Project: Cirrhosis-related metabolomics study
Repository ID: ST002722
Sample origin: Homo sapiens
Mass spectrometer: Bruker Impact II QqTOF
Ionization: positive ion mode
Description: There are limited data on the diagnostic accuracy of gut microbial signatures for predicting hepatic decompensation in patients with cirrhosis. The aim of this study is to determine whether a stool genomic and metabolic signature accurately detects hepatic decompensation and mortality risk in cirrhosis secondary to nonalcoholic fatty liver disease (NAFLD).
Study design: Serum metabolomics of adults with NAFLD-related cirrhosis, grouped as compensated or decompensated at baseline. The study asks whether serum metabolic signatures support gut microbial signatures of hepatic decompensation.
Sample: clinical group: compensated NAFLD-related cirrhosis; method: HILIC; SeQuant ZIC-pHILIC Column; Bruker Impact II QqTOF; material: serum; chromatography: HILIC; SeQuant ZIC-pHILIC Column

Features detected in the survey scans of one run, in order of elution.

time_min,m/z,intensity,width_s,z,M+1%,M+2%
5.43,838.991,1.5e3,24,-,-,-
5.43,719.336,1.5e3,33,-,-,-
5.43,770.378,1.5e3,33,3,97,-
5.43,780.049,1.4e3,36,-,-,-
5.43,767.878,1.4e3,30,-,-,-
5.43,835.595,1.4e3,50,-,-,-
5.43,736.358,1.4e3,38,-,-,-
5.43,789.724,1.4e3,24,3,93,-
5.43,823.582,1.4e3,41,-,-,-
5.43,772.708,1.3e3,21,3,102,-
5.43,800.969,1.3e3,36,-,-,-
5.43,900.231,1.3e3,21,-,-,-
5.43,743.695,1.3e3,53,-,-,-
5.43,832.587,1.3e3,38,-,-,-
5.43,850.998,1.3e3,56,-,-,-
5.43,810.170,1.3e3,36,-,-,-
5.43,731.187,1.3e3,50,3,148,-
5.43,709.670,1.2e3,56,-,-,-
5.43,762.543,1.2e3,38,2,125,-
5.43,799.400,1.2e3,38,3,90,-
5.43,841.789,1.2e3,33,-,-,-
5.43,697.497,1.1e3,56,-,-,-
5.43,883.220,1.1e3,15,-,-,-
5.43,873.608,1.1e3,15,-,-,-
5.43,903.439,1.1e3,24,-,-,-
5.43,728.688,1.1e3,18,3,140,-
5.43,725.511,1.1e3,24,-,-,-
5.43,853.802,1.1e3,38,-,-,-
5.48,824.581,2.2e3,30,-,-,-
5.48,836.589,2.2e3,27,-,-,-
5.48,865.608,2.1e3,33,-,-,-
5.48,783.568,2.1e3,12,-,-,-
5.48,798.564,2.0e3,30,1,80,-
5.48,818.579,2.0e3,38,2,71,-
5.48,726.518,1.9e3,38,-,-,-
5.48,801.570,1.9e3,30,1,58,72
5.48,812.569,1.8e3,18,-,-,-
5.48,826.588,1.7e3,33,-,-,-
5.48,809.398,1.7e3,15,-,-,-
5.48,770.213,1.7e3,30,2,86,-
5.48,750.864,1.6e3,41,3,82,-
5.48,868.609,1.6e3,38,-,-,-
5.48,880.021,1.6e3,36,-,-,-
5.48,865.414,1.6e3,15,-,-,-
5.48,882.617,1.5e3,38,1,65,-
5.48,844.994,1.5e3,62,-,-,-
5.48,692.485,1.5e3,27,-,-,-
5.48,870.612,1.5e3,24,-,-,-
5.48,853.401,1.5e3,18,-,-,-
5.48,724.014,1.5e3,41,2,74,-
5.48,758.038,1.5e3,47,-,-,-
5.48,734.019,1.5e3,33,-,-,-
5.48,775.047,1.5e3,33,-,-,-
5.48,847.592,1.5e3,30,-,-,-
5.48,833.187,1.5e3,33,-,-,-
5.48,717.009,1.5e3,27,-,-,-
5.48,836.392,1.5e3,33,-,-,-
5.48,797.061,1.4e3,39,3,86,-
5.48,903.637,1.4e3,30,-,-,-
5.48,850.402,1.4e3,33,-,-,-
5.48,876.613,1.4e3,33,1,83,-
5.48,926.651,1.4e3,33,-,-,-
5.48,839.188,1.4e3,50,-,-,-
5.48,794.727,1.4e3,36,-,-,-
5.48,973.690,1.4e3,21,-,-,-
5.48,787.222,1.4e3,44,3,92,-
5.48,938.656,1.4e3,18,-,-,-
5.48,862.411,1.4e3,24,-,-,-
5.48,859.804,1.4e3,27,-,-,-
5.48,780.219,1.4e3,33,3,164,-
5.48,845.595,1.4e3,44,-,-,-
5.48,897.433,1.4e3,44,-,-,-
5.48,859.402,1.4e3,38,-,-,-
5.48,797.229,1.3e3,27,-,-,-
5.48,751.033,1.3e3,33,3,73,-
5.48,785.053,1.3e3,53,3,77,-
5.48,885.621,1.3e3,27,-,-,-
5.48,792.229,1.3e3,33,-,-,-
5.48,777.881,1.3e3,44,-,-,-
5.48,888.824,1.3e3,44,-,-,-
5.48,897.628,1.2e3,36,-,-,-
5.48,753.201,1.2e3,65,3,125,-
5.48,867.811,1.2e3,27,-,-,-
5.48,814.074,1.2e3,30,2,97,-
5.48,712.007,1.2e3,53,-,-,-
5.48,883.018,1.2e3,33,-,-,-
5.48,790.557,1.2e3,30,-,-,-
5.48,894.435,1.2e3,21,-,-,-
5.48,874.220,1.2e3,27,-,-,-
5.48,816.578,1.2e3,44,-,-,-
5.48,877.212,1.2e3,38,-,-,-
5.48,874.614,1.2e3,21,-,-,-
5.48,799.893,1.2e3,30,-,-,-
5.48,865.209,1.2e3,41,-,-,-
5.48,769.542,1.2e3,18,2,123,-
5.48,826.986,1.1e3,36,-,-,-
5.48,765.208,1.1e3,59,2,105,-
5.48,721.351,1.1e3,62,-,-,-
5.48,762.714,1.1e3,30,3,133,-
5.48,920.647,1.1e3,15,-,-,-
5.48,827.779,1.1e3,30,-,-,-
5.48,847.996,1.1e3,36,-,-,-
5.48,868.014,1.1e3,41,-,-,-
5.48,753.034,1.1e3,38,3,132,-
5.48,882.820,1.1e3,30,-,-,-
5.48,874.415,1.1e3,30,-,-,-
5.48,917.842,1.1e3,15,-,-,-
5.48,811.741,1.1e3,44,3,113,-
5.48,760.207,1.0e3,27,3,199,-
5.48,903.232,1.0e3,21,-,-,-
5.48,854.008,1.0e3,18,-,-,-
5.48,873.819,1.0e3,21,-,-,-
5.48,906.236,1.0e3,27,-,-,-
5.48,775.712,1.0e3,33,-,-,-
5.48,807.231,1.0e3,38,3,187,-
5.48,908.643,9.9e2,30,-,-,-
5.48,860.605,9.9e2,18,-,-,-
5.48,694.492,9.7e2,56,-,-,-
5.48,941.666,9.5e2,21,-,-,-
5.48,789.892,9.4e2,33,-,-,-
5.48,888.425,9.4e2,18,-,-,-
5.48,756.538,9.3e2,18,-,-,-
5.53,809.573,2.2e3,33,1,50,-
5.53,900.633,1.8e3,24,-,-,-
5.53,862.607,1.8e3,30,-,-,-
5.53,868.412,1.8e3,38,-,-,-
5.53,833.586,1.7e3,27,-,-,-
5.53,743.859,1.6e3,30,-,-,-
5.53,755.536,1.6e3,15,3,101,-
5.53,768.043,1.5e3,39,-,-,-
5.53,843.593,1.5e3,18,-,-,-
5.53,804.734,1.4e3,24,-,-,-
5.53,745.860,1.4e3,47,3,104,-
5.53,775.211,1.4e3,44,3,184,-
5.53,856.803,1.4e3,30,-,-,-
5.53,728.852,1.3e3,62,-,-,-
5.53,803.964,1.3e3,53,-,-,-
5.53,807.172,1.3e3,27,-,-,-
5.53,855.602,1.2e3,27,-,-,-
5.53,859.204,1.2e3,38,-,-,-
5.53,880.217,1.2e3,24,-,-,-
5.53,856.999,1.2e3,27,-,-,-
5.53,935.653,1.1e3,24,-,-,-
5.53,801.897,1.1e3,33,3,118,-
5.58,570.362,2.0e3,59,-,-,-
5.58,550.395,1.7e3,76,-,-,-
5.63,496.512,1.9e3,21,-,-,-
5.63,992.097,1.4e3,12,-,-,-
5.63,184.078,1.1e3,35,-,-,-
5.68,562.358,1.6e3,29,-,-,-
5.68,478.338,1.3e3,62,-,-,-
5.73,480.315,2.1e3,15,-,-,-
5.73,584.342,2.0e3,33,-,-,-
5.73,464.321,1.5e3,21,-,-,-
5.73,959.648,1.3e3,12,-,-,-
5.73,950.646,1.3e3,29,-,-,-
5.73,540.378,7.6e2,20,-,-,-
5.73,538.355,7.4e2,33,-,-,-
5.78,512.344,2.4e3,23,1,33,-
5.78,934.621,2.3e3,62,1,55,-
5.78,958.623,1.7e3,65,-,-,-
5.78,484.373,9.7e2,82,-,-,-
5.78,549.382,9.1e2,89,-,-,-
5.78,555.407,4.5e2,26,-,-,-
5.82,954.594,2.5e3,59,1,81,-
5.82,481.357,2.2e3,78,-,-,-
5.82,506.369,1.3e3,89,-,-,-
5.82,978.594,1.0e3,33,-,-,-
5.82,496.170,9.4e2,27,-,-,-
5.82,960.635,9.4e2,21,-,-,-
5.82,500.284,7.8e2,82,-,-,-
5.82,440.319,6.7e2,45,-,-,-
5.82,470.325,6.2e2,45,-,-,-
5.82,195.127,4.9e2,20,-,-,-
5.87,646.426,1.6e3,18,-,-,-
5.87,588.379,1.3e3,20,-,-,-
5.87,980.610,6.6e2,53,-,-,-
5.87,904.586,5.4e2,50,-,-,-
5.87,132.106,4.7e2,18,-,-,-
5.87,592.332,4.6e2,26,-,-,-
5.87,496.556,4.4e2,18,-,-,-
5.92,586.364,1.3e3,27,1,42,-
5.92,601.344,1.2e3,39,1,58,-
5.92,982.616,9.5e2,78,-,-,-
5.92,125.075,9.1e2,88,-,-,-
5.92,103.116,9.0e2,58,-,-,-
5.92,542.333,8.5e2,59,-,-,-
5.92,699.454,7.9e2,21,-,-,-
5.92,173.026,6.2e2,15,-,-,-
5.92,461.272,5.9e2,23,-,-,-
5.97,496.210,1.4e3,67,-,-,-
5.97,469.371,1.3e3,17,-,-,-
5.97,509.348,7.0e2,56,-,-,-
5.97,574.367,6.4e2,20,-,-,-
5.97,551.398,5.3e2,39,-,-,-
6.02,453.288,2.0e3,80,-,-,-
6.02,456.314,1.3e3,69,-,-,-
6.02,439.288,1.0e3,63,-,-,-
6.07,220.124,1.4e3,16,-,-,-
6.07,419.262,1.3e3,78,-,-,-
